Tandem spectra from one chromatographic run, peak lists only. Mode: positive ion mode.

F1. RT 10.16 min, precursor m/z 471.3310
strong (>30%): 471.328
medium (5-30%): 469.406 469.324 468.547
weak (<5%): 468.432 468.237 467.248 427.317 425.311 424.343 413.464 404.195 381.796 337.125 243.086 171.139 161.132 138.907 123.942 121.100 97.100 82.945

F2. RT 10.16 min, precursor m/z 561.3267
strong (>30%): 561.326 559.519 559.379
medium (5-30%): 558.892 544.606 349.258 309.321 183.069 124.086
weak (<5%): 559.729 559.145 558.474 517.321 487.328 469.308 458.275 327.335 310.307 283.273 163.119 147.119 115.964

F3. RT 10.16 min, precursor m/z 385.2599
strong (>30%): 385.255 383.282
medium (5-30%): 383.453 383.206 360.216 344.199 342.197 341.194 338.342 283.152 217.081 139.114 127.015
weak (<5%): 339.249

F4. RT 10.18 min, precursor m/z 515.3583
strong (>30%): 515.358
medium (5-30%): 513.417 473.279
weak (<5%): 513.497 513.309 513.156 495.364 477.305 469.347 458.286 423.281 421.177 398.902 363.182 349.192 309.809 294.229 283.272 226.947 212.134 109.105 98.983

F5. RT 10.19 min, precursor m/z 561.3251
strong (>30%): 561.327 559.520 559.377
medium (5-30%): 541.038 516.325 516.297 395.105 342.143 310.316 111.043
weak (<5%): 558.823 527.478 457.263 447.272 415.218 400.891 333.043 165.018 124.085

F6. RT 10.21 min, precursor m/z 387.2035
strong (>30%): 387.199 385.255
medium (5-30%): 345.181 341.190 283.151
weak (<5%): 385.297 349.228 342.197 329.153 328.961 295.274 283.094 194.115 174.003

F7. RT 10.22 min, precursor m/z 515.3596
strong (>30%): 515.356
medium (5-30%): 513.446 512.376 415.798 283.257
weak (<5%): 513.597 513.384 513.344 511.318 493.003 490.046 470.313 400.258 361.311 338.137 327.215 288.294 281.001 257.273 133.977 98.981 90.974

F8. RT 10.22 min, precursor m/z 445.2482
strong (>30%): 443.333 443.302 420.152 399.228 375.005
medium (5-30%): 443.383 443.258 442.292 441.244 373.233 369.220 353.218 342.203 341.176 341.140 325.018 289.962 238.108 236.144 207.027

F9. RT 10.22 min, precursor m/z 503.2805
strong (>30%): 503.285
medium (5-30%): 501.406 501.342 458.268 457.278 441.328 427.237 399.231 252.905 233.179 168.075
weak (<5%): 501.750 501.228 500.927 500.760 465.022 443.499 437.128 425.289 345.253 333.282 333.004

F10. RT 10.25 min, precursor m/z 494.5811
strong (>30%): 489.794 341.822 333.806 327.330 254.285 197.026 166.094 114.030 98.984
medium (5-30%): 492.557 465.221 457.340 436.124 435.371 415.207 357.259 326.812 270.310 267.167 191.000 140.065 87.042

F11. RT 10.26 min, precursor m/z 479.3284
strong (>30%): 479.324
medium (5-30%): 477.415 477.322 462.439 311.134 267.174 251.041 242.291 240.148 232.133 208.077 198.914 145.073 142.947 131.164 98.984 97.061 87.042
weak (<5%): 330.154

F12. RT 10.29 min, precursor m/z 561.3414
strong (>30%): 559.515 559.382
medium (5-30%): 559.464 559.301 515.317 458.277 310.314 282.279
weak (<5%): 517.160 335.103 327.337 254.280 245.223 185.116

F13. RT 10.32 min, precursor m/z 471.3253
strong (>30%): 471.328
medium (5-30%): 468.414
weak (<5%): 469.352 469.291 469.184 468.804 451.668 451.286 449.994 428.284 401.029 341.203 337.158 323.259 291.198 283.161 277.183 258.885 252.029 217.073 137.136 117.074

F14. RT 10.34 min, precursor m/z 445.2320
strong (>30%): 443.322 399.232 390.711
medium (5-30%): 442.963 436.184 435.307 419.377 391.205 390.226 389.723 382.310 378.696 371.318 369.227 353.681 353.168 327.150 141.985 141.124 133.084 107.968

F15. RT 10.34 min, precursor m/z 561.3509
strong (>30%): 559.381
medium (5-30%): 559.514 558.802 516.318 515.313 457.277 282.283
weak (<5%): 559.591 559.228 531.351 519.263 518.015 394.060 319.315 284.331 283.278 245.227 165.046

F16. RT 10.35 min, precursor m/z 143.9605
strong (>30%): 121.966
medium (5-30%): 131.961

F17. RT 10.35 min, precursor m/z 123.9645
strong (>30%): 124.087
medium (5-30%): 123.964 123.088
weak (<5%): 124.038

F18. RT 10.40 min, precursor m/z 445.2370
strong (>30%): 445.239
medium (5-30%): 443.335 443.200 400.241 324.864
weak (<5%): 442.383 442.289 431.263 400.161 399.249 389.702 353.218 353.178 307.289 268.304 206.881 156.992

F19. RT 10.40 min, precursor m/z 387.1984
strong (>30%): 387.199
medium (5-30%): 385.252 341.194
weak (<5%): 383.448 342.212 315.182 220.030 216.922 190.975 185.153 145.085 133.973 133.066 111.118 102.065

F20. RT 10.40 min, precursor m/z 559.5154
strong (>30%): 559.521
medium (5-30%): 557.571 557.008 539.445 516.349 515.319 514.968 493.232 457.274 250.748 217.040 216.751 203.123 151.077 124.084 87.034
weak (<5%): 557.547 470.326 209.114 201.162 171.083 77.882

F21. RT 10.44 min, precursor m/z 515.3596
strong (>30%): 515.353
medium (5-30%): 284.270 283.266 191.907 148.068
weak (<5%): 512.378 511.707 494.006 469.336 399.218 321.812 289.172 239.181 233.184 177.116 117.961 98.982

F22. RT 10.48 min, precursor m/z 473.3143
strong (>30%): 471.330
medium (5-30%): 473.311 471.267 471.140 403.786 307.114 286.990 197.003
weak (<5%): 434.008 433.275 428.252 425.295 414.300 411.003 408.950 408.272 267.172 235.128 149.131 127.991 105.066

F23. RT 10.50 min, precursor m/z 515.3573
strong (>30%): 515.357
medium (5-30%): 513.348 117.961
weak (<5%): 513.760 513.516 512.532 512.387 512.236 512.140 508.151 499.036 495.792 489.957 473.276 469.342 467.393 399.142 301.296 284.264 249.046 216.803 133.976

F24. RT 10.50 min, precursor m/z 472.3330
strong (>30%): 472.337
medium (5-30%): 470.227 469.374 458.006 427.273 310.098 255.089 205.110 202.828

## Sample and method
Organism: Homo sapiens
Mass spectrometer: maXis impact HD
Material: stool (fecal swab)
Method: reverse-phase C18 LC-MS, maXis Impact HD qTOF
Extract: 90% ethanol-water
Dataset: American Gut Phase 1 - Metabolomics
Repository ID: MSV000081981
